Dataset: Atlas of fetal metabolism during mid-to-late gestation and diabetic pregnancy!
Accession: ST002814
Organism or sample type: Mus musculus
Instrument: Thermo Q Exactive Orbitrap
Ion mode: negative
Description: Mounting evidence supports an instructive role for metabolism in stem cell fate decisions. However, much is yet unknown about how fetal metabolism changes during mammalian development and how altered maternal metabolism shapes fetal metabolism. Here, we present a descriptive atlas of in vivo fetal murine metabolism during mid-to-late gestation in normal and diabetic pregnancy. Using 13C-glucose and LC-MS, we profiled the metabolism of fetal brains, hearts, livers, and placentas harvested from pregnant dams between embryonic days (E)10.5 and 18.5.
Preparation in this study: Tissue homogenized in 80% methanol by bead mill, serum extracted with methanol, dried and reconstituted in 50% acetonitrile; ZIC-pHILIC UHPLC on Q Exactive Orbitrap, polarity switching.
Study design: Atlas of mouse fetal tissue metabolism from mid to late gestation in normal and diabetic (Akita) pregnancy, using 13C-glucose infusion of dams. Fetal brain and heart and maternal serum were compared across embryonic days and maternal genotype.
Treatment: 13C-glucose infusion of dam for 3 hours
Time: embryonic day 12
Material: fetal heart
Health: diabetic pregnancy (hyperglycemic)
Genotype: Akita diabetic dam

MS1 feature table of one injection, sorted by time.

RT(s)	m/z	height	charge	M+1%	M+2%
579	407.009	3.0e4	-	-	-
579	201.980	2.3e4	-	-	-
579	384.032	2.2e4	-	-	-
579	177.042	1.9e4	-	-	-
579	138.029	1.6e4	-	-	-
579	417.018	1.6e4	-	-	-
579	543.934	1.5e4	-	-	-
579	180.520	1.3e4	-	-	-
579	155.106	1.1e4	-	-	-
579	166.013	1.0e4	-	-	-
582	527.955	1.7e5	1	26	16
582	467.043	1.7e5	1	28	17
582	263.475	9.6e4	2	20	-
582	360.008	6.7e4	-	-	-
582	132.029	6.4e4	-	-	-
582	476.957	4.9e4	-	-	-
582	454.975	3.9e4	-	-	-
582	231.086	3.4e4	-	-	-
582	470.052	3.1e4	-	-	-
582	473.063	2.9e4	-	-	-
582	210.003	2.8e4	-	-	-
582	603.964	2.6e4	-	-	-
582	259.007	2.2e4	-	-	-
582	625.945	1.8e4	-	-	-
582	489.025	1.6e4	-	-	-
582	574.934	1.6e4	-	-	-
582	264.473	1.4e4	-	-	-
582	427.024	1.4e4	-	-	-
582	346.055	1.3e4	-	-	-
582	281.248	1.2e4	-	-	-
582	153.029	9.6e3	-	-	-
585	519.050	1.6e5	1	41	-
585	378.980	1.2e5	1	21	16
585	160.961	1.1e5	-	-	-
585	154.997	1.0e5	-	-	-
585	363.019	8.0e4	-	-	-
585	317.098	7.8e4	-	-	-
585	525.070	6.4e4	-	-	-
585	281.004	6.0e4	1	22	-
585	522.060	5.4e4	-	-	-
585	521.057	5.4e4	-	-	-
585	220.982	4.8e4	-	-	-
585	470.109	3.7e4	-	-	-
585	212.953	3.3e4	-	-	-
585	541.033	3.3e4	-	-	-
585	400.962	2.7e4	-	-	-
585	416.965	2.7e4	-	-	-
585	385.000	2.3e4	-	-	-
585	415.075	2.3e4	-	-	-
585	162.967	2.2e4	-	-	-
585	184.951	2.1e4	-	-	-
585	336.999	2.0e4	-	-	-
585	236.947	1.9e4	-	-	-
585	766.017	1.9e4	-	-	-
585	381.990	1.8e4	-	-	-
585	639.009	1.8e4	-	-	-
585	182.976	1.7e4	-	-	-
585	138.979	1.7e4	-	-	-
585	568.084	1.6e4	-	-	-
585	100.003	8.1e3	-	-	-
589	225.014	6.3e4	-	-	-
589	155.008	5.0e4	-	-	-
589	742.067	4.1e4	-	-	-
589	373.099	2.0e4	-	-	-
589	498.939	2.0e4	-	-	-
589	191.034	1.4e4	-	-	-
589	220.970	1.3e4	-	-	-
589	210.991	1.2e4	-	-	-
592	208.024	8.5e4	-	-	-
592	184.984	7.1e4	-	-	-
592	241.059	6.8e4	-	-	-
592	349.053	5.7e4	-	-	-
592	274.140	5.3e4	-	-	-
592	215.055	4.5e4	-	-	-
592	235.024	4.4e4	-	-	-
592	179.009	3.9e4	-	-	-
592	136.014	3.9e4	-	-	-
592	182.896	3.6e4	-	-	-
592	182.979	2.4e4	-	-	-
592	302.146	2.3e4	-	-	-
592	165.029	2.2e4	-	-	-
592	182.943	1.9e4	-	-	-
592	164.034	1.7e4	-	-	-
592	187.994	1.6e4	-	-	-
592	406.092	1.5e4	-	-	-
592	549.936	1.5e4	-	-	-
592	206.008	9.4e3	-	-	-
595	223.024	2.0e5	1	10	-
595	401.059	1.4e5	-	-	-
595	118.997	7.5e4	-	-	-
595	136.961	6.6e4	-	-	-
595	149.008	4.9e4	-	-	-
595	238.909	4.5e4	-	-	-
595	96.959	4.2e4	-	-	-
595	220.899	3.1e4	-	-	-
595	249.014	2.4e4	-	-	-
595	179.034	2.2e4	-	-	-
595	227.019	1.6e4	-	-	-
595	206.020	1.2e4	-	-	-
595	257.020	9.1e3	-	-	-
